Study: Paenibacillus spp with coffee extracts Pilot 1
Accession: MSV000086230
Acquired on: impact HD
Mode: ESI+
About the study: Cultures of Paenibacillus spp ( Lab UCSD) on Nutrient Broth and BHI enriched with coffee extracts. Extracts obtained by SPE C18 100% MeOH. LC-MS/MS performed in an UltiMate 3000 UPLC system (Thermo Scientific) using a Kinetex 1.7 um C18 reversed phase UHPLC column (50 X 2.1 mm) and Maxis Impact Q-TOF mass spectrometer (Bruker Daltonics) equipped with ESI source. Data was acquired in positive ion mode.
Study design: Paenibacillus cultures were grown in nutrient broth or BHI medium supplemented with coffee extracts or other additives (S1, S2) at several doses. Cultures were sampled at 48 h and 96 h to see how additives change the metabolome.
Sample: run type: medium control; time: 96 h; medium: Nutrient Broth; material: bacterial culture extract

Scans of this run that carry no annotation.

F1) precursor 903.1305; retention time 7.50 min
# Major [>33%]
903.130
# Moderate [8-33%]
901.619
# Minor [<8%]
117.057 / 175.107 / 186.100 / 777.535 / 778.040 / 789.539 / 789.867 / 823.887 / 838.219 / 838.570 / 838.899 / 839.232 / 843.232 / 843.906 / 859.337 / 872.589 / 873.605 / 874.102 / 874.608 / 875.117

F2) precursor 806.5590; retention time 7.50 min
# Major [>33%]
806.559
# Moderate [8-33%]
777.540 / 778.039 / 804.202 / 804.541
# Minor [<8%]
738.755 / 753.266 / 764.022 / 764.279 / 764.523 / 764.771 / 767.526 / 767.778 / 768.031 / 768.279 / 768.521 / 775.526 / 778.538 / 779.046 / 789.537 / 804.304 / 804.875

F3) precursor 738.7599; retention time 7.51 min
# Major [>33%]
738.758
# Moderate [8-33%]
735.824 / 736.158 / 736.495 / 736.834
# Minor [<8%]
186.971 / 519.259 / 525.351 / 587.547 / 612.409 / 612.917 / 682.117 / 682.451 / 682.793 / 687.796 / 696.705 / 697.213 / 716.813 / 717.142 / 722.482 / 735.483 / 737.151

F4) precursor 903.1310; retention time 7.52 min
# Major [>33%]
903.131
# Moderate [8-33%]
901.619
# Minor [<8%]
117.056 / 175.109 / 186.098 / 215.122 / 233.156 / 777.537 / 778.038 / 778.547 / 789.531 / 823.568 / 838.569 / 838.904 / 839.231 / 842.903 / 843.231 / 843.569 / 872.246 / 872.596 / 873.603 / 874.106

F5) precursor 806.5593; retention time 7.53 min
# Major [>33%]
806.559
# Moderate [8-33%]
777.536 / 778.040
# Minor [<8%]
157.095 / 753.270 / 753.516 / 764.031 / 764.278 / 764.527 / 764.775 / 767.529 / 767.779 / 768.031 / 768.287 / 768.528 / 778.542 / 789.535 / 804.204 / 804.304 / 804.542 / 804.809 / 804.873

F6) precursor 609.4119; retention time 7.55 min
# Major [>33%]
609.410
# Minor [<8%]
104.956 / 117.057 / 186.971 / 228.963 / 313.186 / 409.255

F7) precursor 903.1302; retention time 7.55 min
# Major [>33%]
903.130
# Moderate [8-33%]
901.620
# Minor [<8%]
117.056 / 621.423 / 777.535 / 807.067 / 822.573 / 823.063 / 838.237 / 838.906 / 842.897 / 843.235 / 843.574 / 843.903 / 857.580 / 857.912 / 858.252 / 872.251 / 872.596 / 872.921 / 873.601 / 874.111

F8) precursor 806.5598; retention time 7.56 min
# Major [>33%]
806.558
# Minor [<8%]
157.094 / 753.019 / 753.274 / 753.512 / 753.776 / 764.025 / 764.272 / 764.524 / 765.025 / 767.529 / 767.776 / 768.032 / 768.532 / 775.521 / 777.535 / 778.039 / 778.543 / 804.207 / 804.305 / 804.545 / 804.876

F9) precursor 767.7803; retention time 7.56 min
# Major [>33%]
753.268 / 753.519 / 764.275 / 764.525 / 764.777 / 767.781
# Moderate [8-33%]
685.436 / 686.441 / 707.143 / 753.023 / 753.773 / 754.023 / 764.025 / 765.029 / 765.283 / 765.514 / 765.846 / 766.180
# Minor [<8%]
706.815 / 740.830 / 741.498 / 765.167

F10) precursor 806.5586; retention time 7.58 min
# Major [>33%]
806.558
# Minor [<8%]
157.095 / 753.263 / 764.026 / 764.272 / 764.525 / 765.028 / 767.527 / 767.779 / 768.036 / 768.284 / 775.522 / 777.538 / 778.042 / 778.545 / 789.539 / 804.044 / 804.207 / 804.305 / 804.543 / 804.802 / 804.871

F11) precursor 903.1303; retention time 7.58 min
# Major [>33%]
903.130
# Minor [<8%]
117.056 / 175.107 / 186.099 / 233.155 / 807.054 / 807.562 / 823.550 / 823.894 / 824.230 / 838.564 / 842.908 / 843.234 / 843.571 / 843.906 / 857.585 / 858.245 / 872.588 / 872.927 / 873.598 / 877.599 / 901.617

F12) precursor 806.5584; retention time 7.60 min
# Major [>33%]
806.559
# Minor [<8%]
157.094 / 750.831 / 753.022 / 753.267 / 753.518 / 753.768 / 760.511 / 764.020 / 764.276 / 764.530 / 767.520 / 767.782 / 768.032 / 768.278 / 775.529 / 790.049 / 804.053 / 804.202 / 804.311 / 804.543 / 804.805

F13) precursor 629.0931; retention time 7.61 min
# Major [>33%]
629.092
# Moderate [8-33%]
609.411
# Minor [<8%]
117.057 / 175.010 / 175.107 / 184.865 / 186.970 / 228.962 / 233.154 / 235.967 / 254.968 / 268.990 / 389.244 / 438.281 / 467.292 / 609.742 / 610.082 / 610.417 / 610.744 / 626.539 / 627.409 / 627.506

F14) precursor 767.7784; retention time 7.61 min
# Major [>33%]
685.438 / 753.266 / 753.516 / 764.278 / 764.525 / 767.781
# Moderate [8-33%]
686.437 / 753.018 / 753.773 / 754.021 / 764.017 / 764.778 / 765.024 / 765.519 / 765.849 / 766.187
# Minor [<8%]
687.443 / 707.143 / 722.227 / 741.164 / 741.500 / 765.286

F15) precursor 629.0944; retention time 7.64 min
# Major [>33%]
629.094
# Minor [<8%]
104.957 / 117.058 / 132.956 / 172.953 / 175.107 / 176.040 / 184.863 / 186.971 / 228.964 / 268.985 / 389.245 / 438.284 / 447.292 / 467.314 / 609.414 / 609.746 / 610.086 / 610.419 / 626.399 / 627.430 / 627.555

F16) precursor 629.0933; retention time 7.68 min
# Major [>33%]
629.093
# Minor [<8%]
104.957 / 117.057 / 175.107 / 176.041 / 184.865 / 186.971 / 313.189 / 389.241 / 447.282 / 505.330 / 609.757 / 610.073 / 627.410 / 627.543

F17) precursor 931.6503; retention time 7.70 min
# Major [>33%]
931.650
# Minor [<8%]
175.108 / 233.155 / 268.981 / 806.557 / 807.059 / 807.560 / 836.088 / 837.085 / 842.908 / 872.265 / 872.585 / 872.926 / 876.922 / 877.263 / 877.595 / 877.942 / 902.616 / 903.127 / 906.274 / 906.610 / 906.943

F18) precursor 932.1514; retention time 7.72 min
# Major [>33%]
932.150
# Minor [<8%]
117.057 / 175.107 / 244.145 / 806.553 / 835.572 / 842.905 / 843.238 / 843.578 / 872.592 / 876.929 / 877.260 / 877.588 / 877.938 / 891.940 / 894.622 / 902.626 / 903.133 / 906.611 / 906.947 / 911.623 / 930.638

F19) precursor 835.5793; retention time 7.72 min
# Major [>33%]
835.580
# Minor [<8%]
157.094 / 268.983 / 685.437 / 686.439 / 753.270 / 768.031 / 775.521 / 779.529 / 779.859 / 780.193 / 800.804 / 806.557 / 807.059 / 807.565 / 808.877 / 809.213 / 809.545 / 809.883 / 815.311 / 833.557 / 833.818

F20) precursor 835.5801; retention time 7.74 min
# Major [>33%]
835.580
# Minor [<8%]
685.437 / 686.444 / 753.268 / 753.519 / 767.776 / 775.187 / 775.530 / 779.532 / 779.867 / 780.195 / 789.798 / 806.560 / 807.054 / 808.877 / 809.211 / 809.540 / 809.877 / 814.220 / 833.555 / 833.814 / 834.068

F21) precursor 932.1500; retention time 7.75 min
# Major [>33%]
932.149
# Minor [<8%]
157.075 / 175.107 / 186.098 / 186.969 / 794.208 / 809.213 / 828.235 / 835.578 / 836.077 / 836.587 / 837.080 / 837.593 / 843.571 / 872.585 / 876.926 / 877.256 / 877.587 / 877.921 / 911.274 / 911.631 / 930.639

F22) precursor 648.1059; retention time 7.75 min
# Major [>33%]
648.105
# Moderate [8-33%]
628.758 / 629.095 / 629.426
# Minor [<8%]
104.956 / 117.057 / 172.951 / 184.865 / 186.970 / 228.964 / 254.961 / 266.874 / 268.979 / 389.247 / 554.370 / 608.420 / 609.423 / 628.081 / 628.416 / 629.755 / 644.435 / 645.503

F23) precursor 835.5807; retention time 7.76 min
# Major [>33%]
835.580
# Minor [<8%]
157.095 / 685.436 / 686.441 / 753.269 / 753.520 / 767.523 / 768.029 / 779.528 / 779.856 / 790.045 / 794.534 / 809.210 / 809.548 / 809.876 / 814.213 / 815.566 / 815.808 / 833.215 / 833.569 / 833.817 / 834.072

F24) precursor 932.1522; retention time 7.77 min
# Major [>33%]
932.151
# Minor [<8%]
175.107 / 186.098 / 186.971 / 233.156 / 240.948 / 835.578 / 836.587 / 837.077 / 843.238 / 843.909 / 857.593 / 876.926 / 877.261 / 877.596 / 877.932 / 878.271 / 906.273 / 906.616 / 911.292 / 911.633 / 930.646

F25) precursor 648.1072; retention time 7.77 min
# Major [>33%]
648.108
# Moderate [8-33%]
628.758 / 629.095 / 629.428
# Minor [<8%]
104.956 / 117.057 / 157.077 / 166.979 / 184.864 / 186.972 / 228.962 / 254.964 / 268.981 / 323.146 / 389.245 / 505.335 / 608.417 / 609.425 / 628.086 / 629.756 / 644.440 / 644.766

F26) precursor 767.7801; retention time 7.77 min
# Major [>33%]
685.438 / 753.020 / 753.268 / 753.521 / 753.771 / 764.280 / 764.529 / 764.779 / 767.782
# Moderate [8-33%]
686.438 / 754.023 / 764.019 / 764.849 / 765.027 / 765.185 / 765.514
# Minor [<8%]
268.983 / 687.451 / 712.149 / 745.839 / 746.177 / 765.281

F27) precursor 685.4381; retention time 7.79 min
# Major [>33%]
685.438
# Minor [<8%]
104.955 / 184.866 / 186.971 / 383.127 / 519.258 / 520.261 / 628.761 / 629.095 / 629.426 / 629.765 / 647.361 / 648.376 / 662.784 / 682.136 / 683.346 / 683.424

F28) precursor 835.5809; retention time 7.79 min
# Major [>33%]
835.580
# Minor [<8%]
157.093 / 685.437 / 686.444 / 753.017 / 753.264 / 753.519 / 753.774 / 779.524 / 779.861 / 780.202 / 789.795 / 790.048 / 794.547 / 800.799 / 809.206 / 809.553 / 813.557 / 814.222 / 815.315 / 833.237 / 833.561

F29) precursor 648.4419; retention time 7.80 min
# Major [>33%]
648.441
# Moderate [8-33%]
628.756 / 629.092
# Minor [<8%]
117.057 / 162.021 / 172.957 / 175.107 / 184.862 / 186.098 / 186.971 / 228.962 / 254.963 / 313.183 / 438.283 / 608.421 / 609.427 / 628.091 / 629.425 / 629.761 / 630.089 / 645.553 / 646.552

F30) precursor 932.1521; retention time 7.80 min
# Major [>33%]
932.153
# Minor [<8%]
117.056 / 175.108 / 186.971 / 268.979 / 795.548 / 828.231 / 835.573 / 836.074 / 836.580 / 837.093 / 837.590 / 842.906 / 857.586 / 865.106 / 876.927 / 877.266 / 877.589 / 877.926 / 878.261 / 881.939 / 930.641

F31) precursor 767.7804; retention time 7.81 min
# Major [>33%]
685.438 / 753.272 / 753.524 / 764.275 / 764.527 / 764.777 / 767.778
# Moderate [8-33%]
686.444 / 753.017 / 753.770 / 754.023 / 764.024 / 764.846 / 765.028 / 765.180 / 765.279 / 765.519 / 765.849
# Minor [<8%]
102.092 / 711.482 / 745.838 / 766.169

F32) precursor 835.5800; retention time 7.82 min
# Major [>33%]
835.580
# Minor [<8%]
157.096 / 215.140 / 685.437 / 686.436 / 753.016 / 753.267 / 753.522 / 779.531 / 779.866 / 780.192 / 780.532 / 789.780 / 812.305 / 813.883 / 814.209 / 815.305 / 833.226 / 833.562 / 833.820 / 833.897 / 834.073

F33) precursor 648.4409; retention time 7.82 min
# Major [>33%]
648.441
# Moderate [8-33%]
608.421
# Minor [<8%]
104.958 / 117.057 / 176.041 / 184.864 / 186.973 / 233.154 / 254.968 / 268.982 / 409.251 / 609.423 / 610.430 / 628.760 / 629.093 / 629.429 / 629.765 / 630.110 / 645.017 / 645.500 / 645.546 / 646.538

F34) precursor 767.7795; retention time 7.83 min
# Major [>33%]
685.436 / 753.269 / 753.521 / 764.273 / 764.527 / 764.775 / 767.778
# Moderate [8-33%]
686.441 / 753.020 / 753.771 / 754.023 / 764.023 / 764.849 / 765.032 / 765.181 / 765.278 / 765.521 / 765.852
# Minor [<8%]
519.258 / 687.444 / 745.506 / 766.177

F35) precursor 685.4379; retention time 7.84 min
# Major [>33%]
685.437
# Minor [<8%]
104.957 / 176.039 / 184.862 / 186.968 / 228.964 / 254.968 / 268.982 / 519.260 / 520.260 / 608.421 / 628.760 / 629.092 / 629.428 / 629.761 / 647.359 / 662.779 / 663.116 / 682.131 / 682.462 / 682.801 / 683.134

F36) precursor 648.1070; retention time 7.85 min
# Major [>33%]
648.106
# Moderate [8-33%]
608.421
# Minor [<8%]
104.957 / 117.057 / 172.954 / 176.039 / 186.097 / 186.970 / 209.921 / 254.966 / 268.983 / 371.228 / 380.234 / 409.264 / 609.423 / 610.422 / 628.757 / 629.093 / 629.424 / 629.755 / 645.552 / 646.557

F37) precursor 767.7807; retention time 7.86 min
# Major [>33%]
753.019 / 753.270 / 753.517 / 764.276 / 764.524 / 767.780
# Moderate [8-33%]
685.436 / 686.443 / 753.770 / 754.023 / 764.023 / 764.779 / 764.847 / 765.030 / 765.188 / 765.280 / 765.514
# Minor [<8%]
687.448 / 711.486 / 711.815 / 765.854 / 766.159

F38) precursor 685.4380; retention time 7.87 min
# Major [>33%]
685.438
# Minor [<8%]
184.865 / 186.971 / 254.965 / 519.257 / 520.262 / 608.419 / 628.765 / 629.088 / 647.372 / 648.363 / 648.456 / 662.774 / 663.108 / 667.455 / 682.127 / 682.460 / 682.804 / 683.129 / 683.343

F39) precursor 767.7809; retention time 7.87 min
# Major [>33%]
685.438 / 753.270 / 753.521 / 764.276 / 764.527 / 764.776 / 767.778
# Moderate [8-33%]
686.440 / 753.017 / 753.769 / 754.013 / 764.020 / 764.848 / 765.033 / 765.190 / 765.520 / 765.853
# Minor [<8%]
648.438 / 725.983 / 745.840 / 765.282 / 766.166

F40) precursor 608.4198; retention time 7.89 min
# Major [>33%]
608.420
# Minor [<8%]
104.956 / 172.952 / 176.040 / 184.866 / 186.970 / 209.924 / 254.966 / 375.236

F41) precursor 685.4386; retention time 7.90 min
# Major [>33%]
685.438
# Minor [<8%]
104.956 / 176.039 / 184.866 / 186.969 / 268.981 / 519.257 / 520.262 / 608.423 / 628.759 / 647.364 / 667.450 / 667.793 / 682.131 / 682.461 / 682.801 / 683.144 / 683.460

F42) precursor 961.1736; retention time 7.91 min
# Major [>33%]
961.175
# Moderate [8-33%]
959.658
# Minor [<8%]
99.044 / 175.108 / 186.097 / 780.188 / 835.578 / 836.086 / 847.914 / 862.574 / 865.608 / 876.922 / 877.594 / 880.611 / 896.606 / 896.945 / 910.943 / 911.280 / 911.621 / 930.629 / 931.665 / 932.652

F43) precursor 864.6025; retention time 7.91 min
# Major [>33%]
862.585 / 864.601
# Moderate [8-33%]
862.251 / 862.917
# Minor [<8%]
157.095 / 268.982 / 753.019 / 753.768 / 779.862 / 804.539 / 813.551 / 813.886 / 814.210 / 814.541 / 815.572 / 826.563 / 835.580 / 836.082 / 836.583 / 842.901 / 862.844 / 863.091

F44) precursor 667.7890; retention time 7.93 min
# Major [>33%]
667.788
# Moderate [8-33%]
519.260 / 648.107 / 648.440 / 648.772 / 665.353
# Minor [<8%]
104.957 / 172.953 / 175.006 / 184.867 / 186.970 / 214.948 / 228.965 / 254.970 / 268.980 / 520.263 / 587.550 / 647.439 / 647.776 / 649.107 / 649.777 / 666.118

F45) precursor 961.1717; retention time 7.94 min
# Major [>33%]
961.173
# Minor [<8%]
117.060 / 157.075 / 254.961 / 389.250 / 793.548 / 848.246 / 862.579 / 865.597 / 877.264 / 880.619 / 881.935 / 886.615 / 896.620 / 896.941 / 897.269 / 910.955 / 911.287 / 911.618 / 912.285 / 959.531 / 959.655

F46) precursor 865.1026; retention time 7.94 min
# Major [>33%]
865.103
# Moderate [8-33%]
862.251 / 862.585 / 862.921 / 863.254
# Minor [<8%]
157.094 / 753.521 / 753.780 / 768.274 / 804.209 / 813.552 / 813.885 / 814.222 / 826.566 / 835.577 / 847.581 / 847.912 / 848.583 / 862.847 / 863.095 / 863.336 / 863.581

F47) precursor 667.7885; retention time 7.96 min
# Major [>33%]
667.788
# Moderate [8-33%]
648.106 / 648.441 / 648.776
# Minor [<8%]
104.956 / 117.057 / 172.953 / 175.007 / 186.099 / 186.970 / 214.943 / 228.963 / 254.966 / 268.982 / 519.257 / 520.264 / 647.773 / 649.106 / 649.454 / 664.453 / 665.354 / 666.102

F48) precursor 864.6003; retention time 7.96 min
# Major [>33%]
864.600
# Moderate [8-33%]
862.250 / 862.583 / 862.921
# Minor [<8%]
157.094 / 254.969 / 753.271 / 753.507 / 804.203 / 804.874 / 813.549 / 813.885 / 814.222 / 814.555 / 826.322 / 833.570 / 847.572 / 847.910 / 848.327 / 848.582 / 862.836 / 863.092

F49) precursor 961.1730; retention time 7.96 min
# Major [>33%]
961.173
# Minor [<8%]
117.056 / 254.962 / 268.982 / 753.270 / 813.892 / 847.906 / 864.604 / 865.102 / 865.600 / 877.262 / 877.600 / 880.613 / 896.620 / 896.938 / 910.949 / 911.283 / 911.614 / 911.956 / 918.609 / 930.977 / 959.660

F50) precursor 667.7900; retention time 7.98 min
# Major [>33%]
667.788
# Moderate [8-33%]
648.108 / 648.440
# Minor [<8%]
104.957 / 157.075 / 186.971 / 204.895 / 254.964 / 268.982 / 313.183 / 467.313 / 519.255 / 520.261 / 525.333 / 647.435 / 647.766 / 648.775 / 649.109 / 649.444 / 665.354 / 665.431 / 666.116

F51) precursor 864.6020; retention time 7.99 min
# Major [>33%]
864.601
# Moderate [8-33%]
862.250 / 862.584 / 862.920
# Minor [<8%]
157.095 / 186.971 / 215.140 / 254.967 / 753.262 / 753.531 / 768.031 / 813.547 / 813.885 / 814.221 / 814.549 / 814.891 / 822.813 / 823.065 / 847.575 / 847.908 / 848.579 / 862.829

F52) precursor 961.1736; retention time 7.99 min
# Major [>33%]
961.172
# Minor [<8%]
175.107 / 186.099 / 268.983 / 864.601 / 866.090 / 877.596 / 882.264 / 882.606 / 893.631 / 896.610 / 896.949 / 897.268 / 901.274 / 910.945 / 911.285 / 911.622 / 916.282 / 930.309 / 930.632 / 944.971 / 959.658

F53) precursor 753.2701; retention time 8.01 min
# Major [>33%]
753.270
# Moderate [8-33%]
750.513
# Minor [<8%]
254.966 / 467.304 / 668.123 / 685.439 / 686.441 / 696.810 / 714.735 / 731.166 / 738.509 / 738.760 / 739.008 / 739.269 / 749.844 / 750.181 / 750.848 / 751.001 / 751.175 / 751.249 / 751.498 / 751.749

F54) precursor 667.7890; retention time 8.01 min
# Major [>33%]
667.789
# Moderate [8-33%]
648.108 / 648.443
# Minor [<8%]
172.952 / 175.107 / 176.040 / 186.970 / 233.156 / 254.962 / 268.986 / 380.235 / 467.302 / 519.259 / 520.259 / 563.382 / 587.551 / 647.433 / 648.776 / 649.114 / 649.442 / 664.447 / 665.347

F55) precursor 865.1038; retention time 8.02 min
# Major [>33%]
865.104
# Moderate [8-33%]
862.253 / 862.586 / 862.920
# Minor [<8%]
157.096 / 254.966 / 268.982 / 753.268 / 753.528 / 804.543 / 813.547 / 813.886 / 814.213 / 826.316 / 847.569 / 847.913 / 848.254 / 848.570 / 862.840 / 863.092 / 863.253 / 863.584

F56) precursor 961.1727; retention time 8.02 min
# Major [>33%]
961.172
# Minor [<8%]
117.056 / 175.108 / 186.097 / 268.981 / 767.777 / 847.576 / 847.911 / 864.602 / 865.111 / 865.597 / 866.108 / 866.612 / 881.602 / 881.939 / 882.600 / 896.623 / 896.944 / 901.947 / 911.282 / 911.615 / 959.645

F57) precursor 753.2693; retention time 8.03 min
# Major [>33%]
753.270
# Moderate [8-33%]
685.437
# Minor [<8%]
186.971 / 409.260 / 467.301 / 493.323 / 641.433 / 667.458 / 667.787 / 686.443 / 738.511 / 738.758 / 739.006 / 739.264 / 750.178 / 750.512 / 750.843 / 750.995 / 751.172 / 751.251 / 751.503 / 751.754

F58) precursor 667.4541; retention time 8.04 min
# Major [>33%]
667.454
# Minor [<8%]
104.957 / 117.057 / 172.954 / 186.103 / 186.971 / 228.959 / 240.947 / 268.986 / 389.240 / 409.262 / 447.287 / 519.256 / 520.270 / 525.356 / 585.451 / 647.768 / 648.107 / 648.443 / 648.777 / 649.110 / 665.359

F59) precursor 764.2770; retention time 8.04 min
# Major [>33%]
685.436 / 760.847 / 764.277
# Moderate [8-33%]
102.091 / 186.969 / 473.970 / 686.437 / 753.022 / 753.272 / 753.523 / 760.513 / 760.762 / 761.180 / 762.005 / 762.254 / 762.509 / 762.759
# Minor [<8%]
186.098 / 409.262 / 687.448 / 746.509 / 761.511

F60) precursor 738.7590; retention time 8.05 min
# Major [>33%]
738.762
# Moderate [8-33%]
104.957 / 186.969 / 254.963 / 268.984 / 519.264 / 648.097 / 648.438 / 667.780 / 668.124 / 682.128 / 682.460 / 683.133 / 686.801 / 687.138 / 714.732 / 716.477 / 735.487 / 735.835 / 736.162 / 736.497 / 736.984

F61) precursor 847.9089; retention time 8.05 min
# Major [>33%]
685.439 / 847.909
# Moderate [8-33%]
686.438 / 789.536 / 800.794 / 801.052 / 801.304 / 844.580
# Minor [<8%]
104.955 / 186.969 / 254.965 / 753.020 / 753.271 / 753.516 / 765.515 / 768.020 / 789.867 / 798.865 / 799.195 / 804.812 / 828.561 / 829.821

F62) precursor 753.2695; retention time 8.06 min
# Major [>33%]
753.270
# Moderate [8-33%]
750.509
# Minor [<8%]
409.258 / 496.325 / 519.262 / 554.369 / 583.393 / 667.458 / 667.788 / 668.120 / 685.436 / 686.443 / 714.477 / 738.753 / 739.007 / 750.172 / 750.844 / 750.996 / 751.182 / 751.247 / 751.504 / 751.746

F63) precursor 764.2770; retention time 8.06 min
# Major [>33%]
685.438 / 764.272
# Moderate [8-33%]
268.983 / 438.281 / 493.325 / 519.261 / 554.369 / 667.788 / 686.443 / 740.491 / 753.020 / 753.267 / 753.524 / 760.517 / 760.844 / 761.178 / 761.519 / 762.252 / 762.508
# Minor [<8%]
467.304 / 725.990 / 762.754
